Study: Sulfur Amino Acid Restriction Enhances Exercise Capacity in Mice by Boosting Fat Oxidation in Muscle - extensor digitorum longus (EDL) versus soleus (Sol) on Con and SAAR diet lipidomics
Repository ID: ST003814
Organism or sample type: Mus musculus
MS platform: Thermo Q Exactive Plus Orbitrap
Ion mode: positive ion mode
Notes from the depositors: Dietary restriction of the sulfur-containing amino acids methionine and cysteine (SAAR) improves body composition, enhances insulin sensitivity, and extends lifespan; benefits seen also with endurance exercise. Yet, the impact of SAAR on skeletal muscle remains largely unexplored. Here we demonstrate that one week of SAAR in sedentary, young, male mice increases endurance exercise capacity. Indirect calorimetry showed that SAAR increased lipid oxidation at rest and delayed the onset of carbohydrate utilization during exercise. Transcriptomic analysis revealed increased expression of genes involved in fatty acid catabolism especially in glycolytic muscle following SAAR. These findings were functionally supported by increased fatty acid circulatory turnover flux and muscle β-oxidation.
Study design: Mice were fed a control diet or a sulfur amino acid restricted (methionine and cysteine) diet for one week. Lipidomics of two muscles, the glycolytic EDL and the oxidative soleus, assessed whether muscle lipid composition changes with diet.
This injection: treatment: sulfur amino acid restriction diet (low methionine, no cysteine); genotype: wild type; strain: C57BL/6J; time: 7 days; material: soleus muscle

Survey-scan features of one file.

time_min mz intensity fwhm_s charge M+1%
6.65 414.248 5.8e5 70 - -
6.65 916.475 5.6e5 15 - -
6.65 780.474 5.2e5 33 - -
6.65 772.396 5.0e5 13 - -
6.65 690.405 4.8e5 54 - -
6.65 398.253 4.4e5 14 - -
6.67 360.237 2.8e6 13 - -
6.67 664.390 1.5e6 70 1 36
6.67 703.350 1.2e6 42 - -
6.67 474.269 1.1e6 90 - -
6.67 777.387 1.0e6 33 - -
6.67 706.327 9.6e5 13 - -
6.67 374.217 8.9e5 28 - -
6.67 768.437 8.6e5 47 - -
6.67 383.242 8.4e5 45 - -
6.67 470.347 8.2e5 78 - -
6.67 483.256 7.7e5 31 - -
6.67 687.356 7.0e5 54 - -
6.67 851.424 6.3e5 14 - -
6.67 761.393 6.3e5 39 - -
6.67 752.442 6.1e5 60 - -
6.67 607.353 5.9e5 50 - -
6.67 381.226 5.9e5 77 - -
6.67 842.474 5.5e5 42 - -
6.67 549.311 5.2e5 32 - -
6.69 416.300 1.6e6 17 - -
6.69 462.269 1.5e6 49 - -
6.69 351.216 1.5e6 58 - -
6.69 309.169 1.3e6 18 - -
6.69 652.390 9.6e5 53 - -
6.69 253.143 9.1e5 13 - -
6.69 587.267 8.8e5 33 - -
6.69 326.196 8.3e5 26 - -
6.69 367.211 7.9e5 74 - -
6.69 918.490 7.9e5 32 - -
6.69 698.360 7.5e5 19 - -
6.69 680.421 6.8e5 79 - -
6.69 560.379 6.7e5 107 - -
6.69 708.416 6.6e5 70 - -
6.69 327.216 6.0e5 53 - -
6.69 390.212 6.0e5 10 - -
6.69 618.384 6.0e5 75 - -
6.69 391.208 6.0e5 21 - -
6.69 539.282 5.9e5 43 - -
6.69 710.359 4.8e5 14 - -
6.69 611.303 4.8e5 22 - -
6.69 685.340 4.7e5 57 - -
6.69 782.453 4.6e5 26 - -
6.69 888.480 4.6e5 15 - -
6.69 753.410 4.6e5 26 - -
6.69 664.353 4.5e5 70 - -
6.72 478.300 1.6e6 81 - -
6.72 712.374 1.4e6 51 1 38
6.72 456.331 1.2e6 31 - -
6.72 620.364 1.2e6 58 - -
6.72 488.285 1.2e6 74 - -
6.72 768.401 1.1e6 42 1 40
6.72 430.316 1.1e6 61 - -
6.72 668.385 1.0e6 49 - -
6.72 842.438 9.1e5 28 - -
6.72 385.221 9.1e5 58 - -
6.72 604.369 9.1e5 91 - -
6.72 398.326 9.0e5 8 - -
6.72 468.331 8.1e5 29 - -
6.72 706.437 7.2e5 42 - -
6.72 498.342 6.9e5 102 - -
6.72 900.480 6.7e5 42 - -
6.72 384.237 4.8e5 17 - -
6.74 325.237 2.3e6 11 - -
6.74 606.348 2.0e6 70 - -
6.74 696.380 2.0e6 58 1 36
6.74 548.306 1.9e6 56 - -
6.74 645.309 1.9e6 21 1 36
6.74 251.127 1.5e6 13 - -
6.74 590.353 1.4e6 72 - -
6.74 756.401 1.4e6 22 1 39
6.74 329.174 1.3e6 13 - -
6.74 504.316 1.3e6 91 - -
6.74 722.432 1.3e6 35 1 41
6.74 456.295 1.2e6 31 - -
6.74 458.274 1.2e6 45 - -
6.74 740.406 1.2e6 46 - -
6.74 844.453 1.2e6 45 1 48
6.74 578.353 1.1e6 89 - -
6.74 650.374 1.0e6 60 - -
6.74 530.332 9.8e5 88 - -
6.74 826.443 9.6e5 47 1 46
6.74 724.411 9.1e5 49 - -
6.74 696.416 9.0e5 50 - -
6.74 442.280 9.0e5 77 - -
6.74 632.400 9.0e5 47 - -
6.74 518.296 8.3e5 56 - -
6.74 796.469 8.0e5 43 - -
6.74 425.253 7.8e5 74 - -
6.74 830.438 7.7e5 21 - -
6.74 349.200 7.5e5 58 - -
6.74 646.379 7.1e5 64 - -
6.74 623.347 6.5e5 47 - -
6.74 676.389 6.4e5 70 - -
6.74 613.319 6.2e5 54 - -
6.74 620.400 6.1e5 50 - -
6.74 316.211 5.9e5 7 - -
6.74 648.358 5.9e5 40 - -
6.74 706.400 5.7e5 50 - -
6.74 798.448 5.7e5 58 - -
6.74 384.310 5.2e5 8 - -
6.74 814.479 5.0e5 49 - -
6.74 345.206 4.8e5 6 - -
6.74 764.442 4.4e5 40 - -
6.74 482.347 4.2e5 13 - -
6.76 680.385 1.9e6 67 - -
6.76 532.311 1.5e6 82 - -
6.76 625.362 1.5e6 39 - -
6.76 316.248 1.4e6 10 - -
6.76 311.221 1.3e6 35 - -
6.76 622.379 1.2e6 81 - -
6.76 678.369 1.2e6 52 - -
6.76 624.323 1.1e6 17 - -
6.76 752.406 1.1e6 53 - -
6.76 412.341 1.1e6 13 - -
6.76 694.400 1.1e6 58 - -
6.76 353.232 9.1e5 61 - -
6.76 604.332 8.0e5 56 - -
6.76 976.532 7.9e5 20 - -
6.76 365.231 7.6e5 57 - -
6.76 720.416 7.1e5 82 - -
6.76 372.274 7.1e5 63 - -
6.76 417.211 6.1e5 10 - -
6.76 750.427 5.8e5 56 - -
6.76 960.537 5.4e5 22 - -
6.76 824.464 5.2e5 33 - -
6.76 257.153 4.7e5 22 - -
6.76 297.206 4.7e5 11 - -
6.76 710.432 4.3e5 14 - -
6.78 320.206 2.6e6 8 - -
6.78 770.416 1.7e6 49 1 38
6.78 369.227 1.6e6 33 - -
6.78 279.195 1.3e6 38 - -
6.78 472.326 1.2e6 75 - -
6.78 592.332 1.1e6 56 - -
6.78 380.227 9.5e5 11 - -
6.78 331.154 8.5e5 8 - -
6.78 886.500 8.3e5 38 - -
6.78 780.437 5.7e5 50 - -
6.78 572.342 5.5e5 60 - -
6.78 358.295 5.4e5 6 - -
6.78 870.505 5.3e5 33 - -
6.78 512.358 4.8e5 56 - -
6.78 958.521 4.6e5 26 - -
6.78 808.432 4.5e5 38 - -
6.78 341.232 4.1e5 21 - -
6.81 682.364 1.4e6 47 1 32
6.81 902.495 1.2e6 32 - -
6.81 270.315 8.6e5 8 - -
6.81 410.274 7.4e5 8 - -
6.81 399.141 6.8e5 11 - -
6.81 418.222 4.9e5 7 - -
6.81 739.430 4.6e5 38 - -
6.81 695.368 4.1e5 17 - -
6.83 323.221 2.3e6 24 1 21
6.83 666.369 1.2e6 53 - -
6.83 419.239 5.4e5 8 - -
6.83 792.437 4.1e5 36 - -
6.85 458.311 1.7e6 47 1 26
6.85 386.289 1.6e6 25 - -
6.85 255.122 1.2e6 10 - -
6.85 333.167 1.1e6 8 - -
6.85 907.451 3.7e5 6 - -
6.88 265.216 2.7e6 26 - -
6.88 267.195 1.6e6 36 - -
6.88 484.327 1.0e6 47 - -
6.88 686.395 7.2e5 11 - -
6.88 884.485 6.6e5 46 - -
6.88 681.389 6.4e5 57 - -
6.88 481.240 6.0e5 71 - -
6.88 356.279 6.0e5 21 - -
6.88 568.323 5.9e5 11 - -
6.88 903.498 5.5e5 22 - -
6.88 265.133 5.2e5 6 - -
6.88 407.203 5.1e5 26 - -
6.88 778.458 5.0e5 40 - -
6.88 649.399 4.8e5 22 - -
6.88 734.396 4.0e5 13 - -
6.88 817.419 3.6e5 18 - -
6.90 272.128 1.9e6 8 - -
6.90 293.211 1.4e6 57 - -
6.90 738.427 1.2e6 63 - -
6.90 392.279 1.2e6 8 - -
6.90 694.364 1.1e6 52 - -
6.90 812.464 1.1e6 47 - -
6.90 361.200 1.1e6 10 - -
6.90 558.363 9.7e5 43 - -
6.90 606.384 9.6e5 89 - -
6.90 555.277 9.5e5 50 - -
6.90 594.161 9.0e5 8 - -
6.90 810.448 8.9e5 60 - -
6.90 722.395 6.0e5 72 - -
6.90 759.377 5.2e5 47 - -
6.90 854.474 5.0e5 33 - -
6.90 439.268 4.4e5 36 - -
6.90 347.221 4.2e5 20 - -
6.90 882.470 4.0e5 26 - -
6.90 928.511 3.7e5 20 - -
6.90 808.469 3.6e5 15 - -
6.92 828.459 1.7e6 35 1 38
6.92 311.200 1.6e6 10 - -
6.92 571.272 1.2e6 49 - -
6.92 736.411 9.1e5 68 1 38
6.92 289.179 8.4e5 38 - -
6.92 546.363 8.2e5 54 - -
6.92 252.102 5.6e5 6 - -
6.92 887.503 4.0e5 13 - -
6.92 382.295 3.6e5 13 - -
6.92 604.405 3.6e5 13 - -
6.95 648.395 1.5e6 46 - -
6.95 251.200 1.2e6 75 - -
6.95 351.253 8.0e5 60 - -
6.95 367.247 7.6e5 52 - -
6.95 755.425 7.5e5 47 - -
6.95 794.453 6.7e5 61 - -
6.95 674.505 6.4e5 13 - -
6.95 266.219 5.2e5 18 - -
6.95 944.506 4.9e5 22 - -
6.95 812.428 4.8e5 29 - -
6.95 423.236 4.0e5 21 - -
6.95 423.273 3.9e5 28 - -
6.95 614.389 3.3e5 45 - -
6.97 335.221 2.0e6 72 - -
6.97 283.226 9.2e5 21 - -
6.97 269.174 7.7e5 46 - -
6.97 550.286 7.3e5 21 - -
6.97 381.263 6.3e5 29 - -
6.97 378.248 6.3e5 13 - -
6.97 437.258 5.9e5 11 - -
6.97 279.159 4.7e5 11 - -
6.97 480.316 4.3e5 33 - -
6.97 452.337 3.8e5 8 - -
6.97 556.348 3.5e5 10 - -
6.97 501.325 3.3e5 8 - -
6.99 484.269 2.8e6 18 1 38
6.99 486.342 1.0e6 96 - -
6.99 500.358 8.2e5 79 - -
6.99 370.258 7.5e5 42 - -
6.99 319.190 5.4e5 97 - -
6.99 327.180 4.9e5 10 - -
6.99 419.283 4.2e5 11 - -
7.02 532.348 1.3e6 65 - -
7.02 574.358 1.1e6 96 - -
7.02 412.305 8.5e5 63 - -
7.02 355.247 7.4e5 28 - -
7.02 400.305 7.1e5 97 - -
7.02 474.342 7.0e5 40 - -
7.02 530.368 6.1e5 75 - -
7.02 454.352 5.5e5 67 - -
7.02 868.490 5.2e5 46 - -
7.02 409.294 5.0e5 61 - -
7.02 556.384 4.8e5 61 - -
7.02 616.405 4.8e5 63 - -
7.02 255.159 4.7e5 14 - -
7.02 602.389 4.6e5 45 - -
7.02 482.384 4.4e5 8 - -
7.02 534.364 4.2e5 8 - -
7.02 514.301 4.0e5 11 - -
7.02 852.495 4.0e5 29 - -
7.02 482.347 3.9e5 60 - -
7.02 478.280 3.8e5 11 - -
7.02 838.480 3.4e5 14 - -
7.02 441.209 3.4e5 10 - -
7.02 570.400 3.1e5 46 - -
7.04 754.422 1.8e6 49 - -
7.04 383.279 1.8e6 11 - -
7.04 608.328 1.5e6 56 1 28
7.04 409.258 7.5e5 54 - -
7.04 870.469 5.8e5 45 - -
7.04 346.258 3.5e5 13 - -
7.06 320.206 2.8e6 8 - -
7.06 388.305 1.0e6 11 - -
7.06 303.195 1.0e6 92 - -
7.06 458.181 7.5e5 22 - -
7.06 369.263 6.7e5 42 - -
7.06 415.211 6.2e5 10 - -
7.06 430.259 6.1e5 7 - -
7.09 375.206 2.0e6 8 - -
7.09 389.185 1.8e6 8 - -
7.09 732.546 7.9e5 14 - -
7.09 263.164 6.4e5 68 - -
7.09 570.348 5.1e5 20 - -
7.09 478.338 4.6e5 29 - -
7.09 526.374 4.4e5 64 - -
7.09 392.227 4.0e5 17 - -
7.09 391.245 3.5e5 18 - -
7.09 518.368 3.5e5 58 - -
7.11 271.205 2.5e6 83 1 21
7.11 271.169 1.6e6 11 - -
7.11 500.321 1.3e6 67 - -
7.11 253.195 1.0e6 11 - -
7.11 796.432 6.1e5 54 - -
7.11 669.345 3.9e5 11 - -
7.11 960.501 3.7e5 7 - -
7.11 597.324 3.6e5 13 - -
7.11 586.358 3.4e5 13 - -
7.11 393.224 3.3e5 17 - -
7.11 397.258 3.0e5 14 - -
7.13 281.174 1.4e6 17 - -
7.13 497.235 7.2e5 18 - -
7.13 334.310 5.2e5 7 - -
7.13 309.148 5.1e5 7 - -
7.13 429.180 4.9e5 7 - -
7.13 743.382 4.7e5 32 - -
7.13 671.361 4.3e5 10 - -
7.13 263.128 4.0e5 10 - -
7.13 379.246 3.7e5 25 - -
7.13 467.261 3.6e5 12 - -
7.13 611.303 3.6e5 12 - -
7.13 395.242 3.4e5 14 - -
7.16 394.294 2.5e6 14 1 25
7.16 315.135 1.9e6 10 - -
7.16 352.248 1.3e6 17 - -
7.16 259.169 1.3e6 19 - -
7.16 261.221 1.2e6 19 - -
7.16 342.300 1.0e6 10 - -
7.16 570.378 8.7e5 7 - -
7.16 465.245 6.5e5 43 - -
7.16 304.284 5.1e5 12 - -
7.16 267.122 4.5e5 6 - -
7.16 465.283 4.1e5 19 - -
7.18 322.237 1.7e6 11 1 23
7.18 309.206 1.4e6 75 - -
7.18 396.346 1.1e6 10 - -
7.18 790.588 9.6e5 12 1 47
7.18 496.311 7.8e5 28 - -
7.18 292.234 7.2e5 14 - -
7.18 426.285 7.0e5 47 - -
7.18 384.346 5.8e5 11 - -
7.18 440.264 4.5e5 6 - -
7.18 419.247 4.2e5 6 - -
7.18 554.353 3.7e5 18 - -
7.18 523.287 3.7e5 7 - -
7.18 433.255 3.3e5 7 - -
7.20 298.346 3.0e6 8 1 19
7.20 267.174 2.7e6 10 1 20
7.20 365.268 1.2e6 17 - -
7.20 343.190 1.0e6 11 - -
7.20 344.162 5.2e5 10 - -
7.20 401.216 4.2e5 17 - -
7.20 461.294 4.0e5 8 - -
7.23 285.184 2.7e6 33 1 20
7.23 363.206 1.2e6 10 - -
7.23 477.335 1.1e6 56 - -
7.23 330.206 4.8e5 6 - -
7.23 438.321 4.5e5 26 - -
7.23 844.573 4.0e5 8 2 94
7.23 425.289 3.7e5 44 - -
7.23 578.390 3.4e5 19 - -
7.23 888.599 3.4e5 7 - -
7.23 302.268 3.0e5 8 - -
7.23 377.230 3.0e5 8 - -
7.25 484.254 2.3e6 8 1 23
7.25 283.168 2.1e6 11 1 20
7.25 305.211 1.7e6 82 1 20
7.25 281.210 1.2e6 18 - -
7.25 886.464 5.4e5 14 - -
7.25 265.158 5.0e5 10 - -
7.25 361.190 4.2e5 7 - -
7.25 467.300 3.4e5 43 - -
7.27 414.321 3.2e6 13 1 23
7.27 291.195 1.1e6 85 - -
7.27 528.389 5.2e5 65 - -
7.30 253.179 2.3e6 10 - -
7.30 251.164 1.5e6 29 - -
7.30 269.165 1.3e6 8 - -
7.30 848.630 7.3e5 11 - -
7.30 357.203 5.4e5 18 - -
7.30 514.374 5.4e5 71 - -
7.30 406.279 4.9e5 33 - -
7.30 544.384 4.8e5 75 - -
7.30 724.449 4.7e5 15 - -
7.30 534.363 3.7e5 35 - -
7.30 600.410 3.5e5 49 - -
7.30 347.185 3.5e5 10 - -
7.30 688.426 3.1e5 22 - -
7.30 510.379 3.1e5 67 - -
7.32 313.216 2.5e6 11 1 21
7.32 307.226 2.3e6 22 1 20
7.32 516.317 1.6e6 24 1 23
7.32 281.189 1.1e6 11 - -
7.32 420.310 1.1e6 10 - -
7.32 423.214 8.6e5 15 - -
7.32 332.243 7.6e5 26 - -
7.32 484.363 7.5e5 67 - -
7.32 680.423 5.7e5 11 - -
7.32 498.379 5.4e5 60 - -
7.32 411.310 5.4e5 38 - -
7.32 272.294 5.4e5 15 - -
7.32 411.273 5.2e5 36 - -
7.32 393.263 4.8e5 56 - -
7.32 574.395 4.7e5 47 - -
7.32 558.400 4.4e5 64 - -
7.32 336.225 4.3e5 53 - -
7.32 600.468 3.9e5 7 - -
